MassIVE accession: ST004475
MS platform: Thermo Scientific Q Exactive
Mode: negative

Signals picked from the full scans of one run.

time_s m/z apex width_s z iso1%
64 159.939 2.2e5 6 - -
64 83.050 7.0e4 3 - -
64 142.925 6.5e4 5 - -
64 134.895 3.6e4 3 - -
65 143.915 9.7e4 5 - -
66 99.926 2.0e5 6 - -
66 626.271 6.4e4 3 - -
67 668.281 5.6e4 2 - -
67 672.149 1.8e5 3 1 59
67 746.167 1.2e5 3 - -
67 524.111 1.1e5 2 - -
68 598.130 2.0e5 3 - -
68 735.119 1.3e5 4 - -
68 136.863 1.1e5 7 - -
68 534.302 6.9e4 2 - -
68 464.303 6.2e4 3 - -
68 655.421 2.8e5 7 1 52
68 445.353 2.7e5 7 - -
68 671.107 2.5e5 4 - -
68 205.160 2.1e5 7 - -
68 507.084 2.1e5 5 - -
68 457.226 1.9e5 5 - -
68 865.501 1.8e5 5 1 40
68 433.140 1.6e5 5 - -
68 484.305 1.4e5 4 - -
68 671.267 1.2e5 2 - -
68 445.084 1.2e5 2 - -
68 722.598 1.2e5 4 - -
68 443.318 1.1e5 6 - -
68 196.011 1.0e5 5 - -
68 243.053 7.9e4 3 - -
68 321.155 7.6e4 3 - -
68 375.185 7.2e4 3 - -
68 817.502 7.0e4 3 - -
69 421.226 3.2e5 5 - -
69 607.094 3.1e5 5 - -
69 250.145 2.7e5 7 - -
69 507.030 2.7e5 6 - -
69 368.247 1.9e5 7 - -
69 581.049 1.7e5 5 - -
69 438.243 1.5e5 11 - -
69 352.213 1.2e5 5 - -
69 670.541 9.8e4 3 - -
69 455.318 9.5e4 4 - -
69 373.187 9.0e4 5 - -
69 226.061 8.1e4 3 - -
69 405.213 8.1e4 3 - -
69 557.097 7.5e4 3 - -
70 455.191 1.3e5 6 - -
70 435.063 1.2e5 5 - -
70 74.990 3.0e5 6 - -
70 167.020 2.4e5 5 - -
70 653.301 2.1e5 3 - -
70 309.174 2.1e5 3 - -
70 409.226 1.1e5 3 - -
71 433.012 3.3e5 6 - -
71 697.570 3.2e5 6 - -
71 427.287 3.1e5 6 - -
71 319.231 3.0e5 3 - -
71 672.137 2.9e5 4 - -
71 413.272 2.4e5 6 - -
71 543.081 2.4e5 5 - -
71 265.075 2.3e5 9 - -
71 431.032 2.1e5 6 - -
71 389.076 1.8e5 5 - -
71 479.069 1.7e5 3 - -
71 467.243 1.6e5 5 - -
71 92.022 1.5e5 5 - -
71 413.291 1.3e5 7 - -
71 434.065 1.3e5 5 - -
71 508.030 1.2e5 4 - -
71 494.333 1.2e5 3 - -
71 669.163 1.2e5 4 - -
71 372.275 1.1e5 3 - -
71 302.169 1.0e5 9 - -
71 422.230 1.0e5 3 - -
71 505.051 9.4e4 5 - -
71 91.957 9.1e4 3 - -
71 864.575 3.3e5 4 1 68
71 443.247 3.0e5 7 - -
71 866.591 2.4e5 4 1 70
71 466.302 2.3e5 3 - -
71 461.312 2.3e5 5 - -
71 375.025 2.2e5 5 - -
71 395.244 2.1e5 7 - -
71 415.287 1.7e5 6 - -
71 449.043 1.5e5 5 - -
71 868.606 1.5e5 4 - -
71 639.501 1.5e5 4 - -
71 418.052 1.1e5 5 - -
71 367.358 1.0e5 3 - -
71 227.004 9.3e4 4 - -
72 321.174 2.9e5 4 - -
72 432.221 2.2e5 3 - -
72 339.327 1.9e5 3 - -
72 451.306 1.9e5 6 - -
72 838.560 1.5e5 2 - -
72 226.025 1.5e5 6 - -
72 127.051 1.2e5 12 - -
72 317.072 7.8e4 3 - -
72 405.286 3.0e5 4 - -
72 221.155 2.9e5 9 - -
72 343.285 2.6e5 2 - -
72 309.280 2.6e5 2 - -
72 357.014 2.5e5 6 - -
72 297.280 2.4e5 3 - -
72 315.058 2.3e5 5 - -
72 417.599 2.2e5 5 - -
72 412.065 2.1e5 5 - -
72 325.311 2.1e5 3 - -
72 394.259 1.7e5 3 - -
72 205.049 1.6e5 4 - -
72 237.150 1.6e5 7 - -
72 236.096 1.4e5 8 - -
72 226.007 1.2e5 7 - -
73 377.004 3.2e5 2 - -
73 301.006 3.1e5 4 - -
73 358.993 3.0e5 3 - -
73 433.050 2.0e5 3 - -
73 273.127 2.0e5 3 - -
73 411.335 1.6e5 4 - -
73 215.967 1.6e5 5 - -
73 435.045 1.1e5 3 - -
73 139.076 7.9e4 11 - -
74 227.202 3.2e5 3 - -
74 315.254 3.2e5 3 - -
74 241.039 3.1e5 9 - -
74 253.217 2.8e5 3 - -
74 354.174 2.6e5 3 - -
74 339.290 2.4e5 3 - -
74 363.202 2.2e5 6 - -
74 447.134 1.9e5 2 - -
74 249.150 1.7e5 6 - -
74 496.045 1.6e5 11 - -
74 280.094 1.2e5 10 - -
74 213.150 3.5e5 9 - -
74 304.159 3.4e5 2 - -
74 328.159 3.2e5 2 - -
74 313.238 3.0e5 3 - -
74 272.169 2.7e5 3 - -
74 286.185 2.6e5 2 - -
74 578.346 2.6e5 2 - -
74 311.223 2.3e5 2 - -
74 241.217 2.2e5 3 - -
74 273.186 2.0e5 3 - -
74 451.213 1.9e5 3 - -
74 305.160 1.8e5 9 - -
74 227.129 1.7e5 10 - -
74 295.228 1.6e5 4 - -
74 391.197 1.5e5 10 - -
75 195.139 3.2e5 5 - -
75 317.160 3.1e5 10 - -
75 280.138 2.9e5 3 - -
75 335.171 2.8e5 9 - -
75 331.176 2.6e5 6 - -
75 239.129 2.6e5 5 - -
75 269.139 2.5e5 10 - -
75 257.139 2.4e5 10 - -
75 329.190 2.4e5 7 - -
75 315.181 2.2e5 6 - -
75 236.105 2.0e5 3 - -
75 253.144 2.0e5 6 - -
75 257.176 2.0e5 3 - -
75 285.207 1.9e5 4 - -
75 347.171 1.8e5 9 - -
75 329.161 1.7e5 7 - -
75 257.103 1.6e5 7 - -
75 241.108 1.6e5 12 - -
75 285.134 1.6e5 4 - -
75 206.057 1.5e5 5 - -
75 207.139 1.4e5 10 - -
75 180.033 1.4e5 10 - -
75 389.218 1.4e5 7 - -
75 243.160 1.4e5 6 - -
75 287.150 1.4e5 14 - -
75 307.140 1.2e5 12 - -
75 125.061 1.2e5 10 - -
75 373.223 1.0e5 3 - -
75 345.155 9.1e4 12 - -
75 333.155 3.0e5 9 - -
75 275.114 2.8e5 7 - -
75 309.171 2.7e5 4 - -
75 201.113 2.7e5 10 - -
75 275.150 2.6e5 8 - -
75 315.145 2.5e5 7 - -
75 303.145 2.3e5 10 - -
75 349.187 2.2e5 6 - -
75 236.971 2.1e5 12 - -
75 200.986 2.1e5 13 - -
75 229.144 1.7e5 7 - -
75 271.119 1.7e5 9 - -
75 157.871 1.7e5 7 - -
75 247.119 1.7e5 10 - -
75 241.145 1.6e5 3 - -
75 235.119 1.5e5 8 - -
75 231.124 1.5e5 9 - -
75 287.114 1.4e5 5 - -
75 261.134 1.3e5 11 - -
75 137.991 1.3e5 9 - -
75 169.051 1.2e5 10 - -
